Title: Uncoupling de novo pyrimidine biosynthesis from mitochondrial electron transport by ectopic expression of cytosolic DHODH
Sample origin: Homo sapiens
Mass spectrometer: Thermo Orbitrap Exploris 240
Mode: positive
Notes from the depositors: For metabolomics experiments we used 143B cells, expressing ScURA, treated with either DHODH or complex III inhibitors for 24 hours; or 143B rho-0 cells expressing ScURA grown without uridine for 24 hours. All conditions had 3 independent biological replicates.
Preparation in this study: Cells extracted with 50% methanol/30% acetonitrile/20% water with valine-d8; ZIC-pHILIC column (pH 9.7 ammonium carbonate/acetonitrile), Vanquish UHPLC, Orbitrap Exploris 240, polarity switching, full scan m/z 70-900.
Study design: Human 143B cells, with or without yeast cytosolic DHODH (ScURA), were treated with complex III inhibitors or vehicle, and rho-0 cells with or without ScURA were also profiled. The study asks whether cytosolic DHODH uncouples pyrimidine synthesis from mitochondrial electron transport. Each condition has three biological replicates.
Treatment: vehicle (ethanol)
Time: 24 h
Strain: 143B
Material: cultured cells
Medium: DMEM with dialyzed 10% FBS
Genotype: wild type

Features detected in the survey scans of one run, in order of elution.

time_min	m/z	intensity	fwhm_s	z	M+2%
10.22	833.066	7.1e4	13	-	-
10.24	723.799	3.3e5	14	-	-
10.24	357.250	1.8e5	16	-	-
10.24	775.785	1.1e5	15	-	-
10.24	678.624	1.0e5	14	-	-
10.24	846.267	9.1e4	10	-	-
10.26	768.969	1.7e5	11	-	-
10.26	724.066	1.4e5	32	-	-
10.26	834.766	1.3e5	7	-	-
10.26	723.531	1.0e5	7	-	-
10.26	179.128	9.8e4	13	-	-
10.27	189.160	5.3e5	11	-	-
10.27	723.865	3.0e5	21	-	-
10.27	769.243	2.6e5	12	-	-
10.27	769.152	2.4e5	17	-	-
10.27	704.973	1.8e5	20	3	-
10.27	780.066	1.1e5	7	-	-
10.27	777.419	9.4e4	17	-	-
10.27	818.847	9.2e4	7	-	-
10.29	115.123	2.1e5	268	-	-
10.29	723.999	1.4e5	21	-	-
10.30	306.093	8.4e4	7	-	-
10.30	846.167	7.9e4	8	-	-
10.32	769.335	2.6e5	11	-	-
10.32	113.107	2.3e5	210	-	-
10.32	769.425	1.4e5	50	-	-
10.32	705.558	1.1e5	25	-	-
10.33	834.997	1.9e5	36	-	-
10.33	739.762	1.8e5	7	-	-
10.33	834.843	1.7e5	21	-	-
10.33	835.151	1.6e5	15	-	-
10.33	240.144	1.3e5	5	-	-
10.33	775.140	1.2e5	17	-	-
10.33	788.678	7.2e4	21	-	-
10.35	456.968	9.0e4	8	-	-
10.35	882.737	8.4e4	24	-	-
10.36	234.077	3.0e5	34	-	-
10.36	137.074	2.0e5	7	-	-
10.36	715.228	8.6e4	16	-	-
10.36	374.917	7.5e4	18	-	-
10.38	705.224	3.3e5	43	-	-
10.38	262.907	2.5e5	20	-	-
10.38	705.391	2.4e5	6	-	-
10.38	434.986	1.8e5	10	-	-
10.38	789.214	8.2e4	9	-	-
10.38	739.887	8.0e4	9	-	-
10.38	881.277	7.7e4	8	-	-
10.38	446.084	7.0e4	7	-	-
10.40	142.948	3.3e5	26	-	-
10.40	424.102	1.7e5	10	-	-
10.40	845.298	1.1e5	46	-	-
10.40	789.147	8.2e4	22	-	-
10.40	318.912	7.8e4	20	-	-
10.41	198.953	4.0e5	38	-	-
10.41	220.935	2.8e5	20	-	-
10.41	164.930	1.7e5	21	-	-
10.41	723.598	1.6e5	33	-	-
10.41	678.562	1.2e5	21	-	-
10.41	816.992	7.7e4	13	-	-
10.43	243.158	2.9e5	16	2	-
10.43	218.984	1.1e5	30	-	-
10.43	678.687	9.5e4	10	-	-
10.43	203.007	7.6e4	16	-	-
10.43	365.106	7.0e4	30	-	-
10.44	340.894	1.0e5	16	-	-
10.44	240.925	9.0e4	22	-	-
10.44	882.664	8.4e4	6	-	-
10.46	236.957	1.1e5	26	-	-
10.46	788.614	1.1e5	6	-	-
10.47	146.165	1.5e5	18	-	-
10.47	832.994	7.7e4	25	-	-
10.49	882.808	1.5e5	11	-	-
10.49	739.574	1.3e5	22	-	-
10.49	240.144	1.2e5	14	-	-
10.49	857.940	7.6e4	10	-	-
10.51	789.012	1.7e5	15	-	-
10.51	845.227	1.2e5	15	-	-
10.51	845.084	1.2e5	23	-	-
10.51	833.423	8.9e4	11	-	-
10.54	344.185	8.6e4	10	-	-
10.54	897.148	8.5e4	16	-	-
10.55	845.371	1.3e5	18	-	-
10.55	213.095	9.0e4	36	-	-
10.55	769.608	9.0e4	39	-	-
10.55	897.226	8.0e4	28	-	-
10.57	116.071	1.1e6	15	1	-
10.57	115.087	4.1e5	14	-	-
10.57	845.155	1.1e5	18	-	-
10.57	882.880	7.8e4	17	-	-
10.58	625.006	3.1e5	15	1	-
10.58	788.812	1.8e5	12	-	-
10.58	788.746	1.4e5	8	-	-
10.58	735.114	1.1e5	9	-	-
10.60	713.132	2.3e5	10	1	-
10.60	70.065	1.4e5	21	-	-
10.60	788.945	1.3e5	53	-	-
10.60	833.354	1.2e5	12	-	-
10.61	603.024	1.1e6	14	1	-
10.61	422.036	4.3e5	11	-	-
10.61	139.123	2.1e5	277	-	-
